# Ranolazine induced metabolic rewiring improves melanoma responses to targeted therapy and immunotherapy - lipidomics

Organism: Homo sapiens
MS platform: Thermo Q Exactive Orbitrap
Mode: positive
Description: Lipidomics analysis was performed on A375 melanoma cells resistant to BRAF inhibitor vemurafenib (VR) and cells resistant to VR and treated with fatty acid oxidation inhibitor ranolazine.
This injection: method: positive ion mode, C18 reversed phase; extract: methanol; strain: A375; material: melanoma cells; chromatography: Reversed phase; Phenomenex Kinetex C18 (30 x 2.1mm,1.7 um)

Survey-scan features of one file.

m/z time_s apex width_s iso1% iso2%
203.1795 218 2.5e5 9 - -
139.0756 218 2.5e5 99 - -
229.1952 218 2.5e5 9 - -
189.1638 218 2.4e5 9 - -
201.1638 218 2.1e5 10 - -
219.2109 218 2.1e5 9 - -
247.2420 218 2.0e5 9 - -
217.1952 218 2.0e5 9 - -
673.5899 218 1.9e5 6 - -
446.3113 218 1.7e5 13 - -
1265.1859 218 1.6e5 5 - -
133.1013 218 1.5e5 11 - -
313.2886 218 1.5e5 8 - -
341.1964 218 1.5e5 112 - -
381.3515 218 1.4e5 9 - -
205.1952 218 1.3e5 10 - -
362.2177 218 1.3e5 116 - -
432.2598 218 1.3e5 45 - -
163.1482 218 1.3e5 13 - -
502.3374 218 1.2e5 14 - -
187.1482 218 1.2e5 8 - -
135.0840 218 1.2e5 104 - -
460.3274 218 1.2e5 15 - -
490.3011 218 1.2e5 11 - -
488.3224 218 1.1e5 15 - -
388.2693 218 1.1e5 14 - -
472.3270 218 1.1e5 14 - -
520.3485 218 1.1e5 11 - -
237.1488 218 1.1e5 109 - -
173.1326 218 1.1e5 11 - -
245.2264 218 1.0e5 8 - -
207.1383 218 9.6e4 86 - -
474.3436 218 9.6e4 15 - -
450.2705 218 9.2e4 30 - -
416.3008 218 8.9e4 18 - -
444.2953 218 8.8e4 21 - -
516.3536 218 8.2e4 18 - -
397.2224 218 7.7e4 86 - -
526.3182 218 7.6e4 82 - -
395.3890 218 7.5e4 41 - -
982.8771 219 3.1e5 5 - -
273.2576 219 2.4e5 9 - -
169.1702 219 2.3e5 102 - -
197.2015 219 2.2e5 100 - -
478.3172 219 2.2e5 97 - -
378.2122 219 1.9e5 110 - -
159.1169 219 1.8e5 14 - -
339.3457 219 1.8e5 97 - -
193.1227 219 1.6e5 107 - -
478.3894 219 1.6e5 21 - -
325.2014 219 1.5e5 106 - -
418.2798 219 1.5e5 13 - -
504.3535 219 1.5e5 13 - -
392.2284 219 1.4e5 106 - -
532.3491 219 1.4e5 6 - -
304.1759 219 1.4e5 100 - -
462.3066 219 1.3e5 10 - -
458.3114 219 1.3e5 15 - -
402.2850 219 1.2e5 18 - -
213.1125 219 1.2e5 105 - -
432.2956 219 1.2e5 18 - -
139.1119 219 1.2e5 107 - -
448.2548 219 1.2e5 98 - -
151.1120 219 1.2e5 92 - -
145.1012 219 1.1e5 15 - -
476.3219 219 1.1e5 11 - -
460.2909 219 1.1e5 15 - -
243.1231 219 1.1e5 96 - -
274.1652 219 1.1e5 109 - -
199.0968 219 1.1e5 99 - -
225.1488 219 1.1e5 95 - -
225.1125 219 1.1e5 93 - -
430.3164 219 1.0e5 15 - -
404.2281 219 1.0e5 81 - -
136.1123 219 1.0e5 87 - -
297.1701 219 1.0e5 97 - -
418.2442 219 9.9e4 100 - -
518.3333 219 9.7e4 21 - -
339.1809 219 9.6e4 91 - -
404.2646 219 9.6e4 14 - -
357.1914 219 9.6e4 93 - -
546.3644 219 9.5e4 14 - -
627.5341 219 9.3e4 6 - -
281.1751 219 8.9e4 95 - -
450.3058 219 8.9e4 9 - -
191.1796 219 8.6e4 19 - -
345.1915 219 8.5e4 84 - -
402.2489 219 8.4e4 88 - -
376.1979 219 8.3e4 32 - -
187.0968 219 8.2e4 92 - -
213.1600 219 8.1e4 91 - -
149.0964 219 8.1e4 96 - -
364.1970 219 8.0e4 88 - -
153.0549 219 8.0e4 88 - -
151.1483 219 8.0e4 31 - -
416.2647 219 7.9e4 78 - -
315.1808 219 7.9e4 86 - -
446.2750 219 7.7e4 28 - -
696.6643 221 2.5e5 5 - -
283.1544 221 1.3e5 110 - -
223.1332 221 1.3e5 102 - -
177.1277 221 1.2e5 100 - -
253.1437 221 1.2e5 109 - -
135.0807 221 1.0e5 95 - -
161.0963 221 9.7e4 92 - -
269.1387 221 9.4e4 97 - -
408.2236 221 8.4e4 90 - -
984.8941 222 3.5e5 5 - -
198.1492 222 2.1e5 101 - -
318.1916 222 1.9e5 110 - -
195.1383 222 1.7e5 102 - -
141.0912 222 1.5e5 114 - -
591.5715 222 1.4e5 5 - -
251.1281 222 1.1e5 92 - -
253.1802 222 8.8e4 93 - -
210.1208 222 8.8e4 68 - -
219.1383 222 8.7e4 91 - -
155.0705 222 7.4e4 90 - -
302.1967 222 6.5e4 69 - -
183.1859 223 2.7e5 99 - -
183.1019 223 2.6e5 112 - -
334.1864 223 2.6e5 102 - -
153.0912 223 2.4e5 114 - -
191.1069 223 2.2e5 97 - -
251.1645 223 2.1e5 97 - -
336.2020 223 2.0e5 101 - -
256.2638 223 1.9e5 79 - -
197.1175 223 1.6e5 112 - -
466.2598 223 1.4e5 95 - -
348.2021 223 1.2e5 104 - -
284.2952 223 1.2e5 97 - -
301.1650 223 1.1e5 93 - -
181.0862 223 1.1e5 100 - -
295.1908 223 1.1e5 97 - -
485.2734 223 9.6e4 66 - -
390.2125 223 9.5e4 95 - -
208.1183 223 9.4e4 90 - -
320.2072 223 9.0e4 87 - -
316.1760 223 7.0e4 66 - -
343.1756 223 6.5e4 69 - -
287.1493 223 6.4e4 68 - -
249.1488 223 6.3e4 68 - -
479.3206 223 6.2e4 65 - -
355.2121 223 6.1e4 66 - -
346.1863 223 6.1e4 66 - -
399.2384 223 5.9e4 65 - -
371.2073 223 5.8e4 65 - -
290.1602 225 2.5e5 101 - -
267.1594 225 2.0e5 104 - -
227.1281 225 1.9e5 111 - -
239.1281 225 1.2e5 107 - -
241.1437 225 1.1e5 104 - -
239.1645 225 7.9e4 68 - -
309.1701 225 7.1e4 65 - -
241.1074 225 6.8e4 68 - -
352.1970 225 6.6e4 65 - -
307.1907 225 6.5e4 66 - -
309.2065 225 6.2e4 66 - -
234.1340 225 5.9e4 69 - -
419.2629 225 5.8e4 64 - -
464.2501 225 5.5e4 64 - -
359.2057 226 1.8e5 101 - -
271.1543 226 1.0e5 101 - -
288.2537 226 9.3e4 92 - -
332.1708 226 7.0e4 66 - -
173.1176 226 6.0e4 65 - -
155.1069 227 1.9e5 102 - -
157.0862 227 1.5e5 111 - -
292.1758 227 9.0e4 92 - -
201.1125 227 8.9e4 97 - -
313.1650 227 8.3e4 91 - -
151.0756 227 7.1e4 66 - -
415.2329 227 5.5e4 59 - -
189.1277 227 4.2e4 61 - -
306.1915 227 4.2e4 64 - -
195.1019 229 1.3e5 110 - -
354.2124 229 4.3e4 57 - -
293.2115 229 4.0e4 18 - -
335.2221 230 3.3e4 16 - -
171.1018 231 2.0e5 115 - -
276.1447 231 8.3e4 68 - -
186.1128 231 7.1e4 66 - -
330.1915 231 4.9e4 61 - -
379.2136 231 4.1e4 55 - -
298.1655 231 3.9e4 59 - -
335.1898 231 3.6e4 26 - -
125.0964 231 3.4e4 46 - -
372.2015 231 3.4e4 16 - -
181.1338 231 3.3e4 21 - -
395.2075 231 3.1e4 9 - -
299.2586 232 5.8e4 66 - -
360.2010 232 5.8e4 65 - -
277.1801 232 4.2e4 61 - -
313.2014 232 4.1e4 34 - -
516.3178 232 4.0e4 56 - -
399.2017 232 3.9e4 10 - -
316.2125 232 3.2e4 5 - -
246.1341 232 3.2e4 25 - -
321.2794 232 3.0e4 23 - -
500.3589 232 3.0e4 10 - -
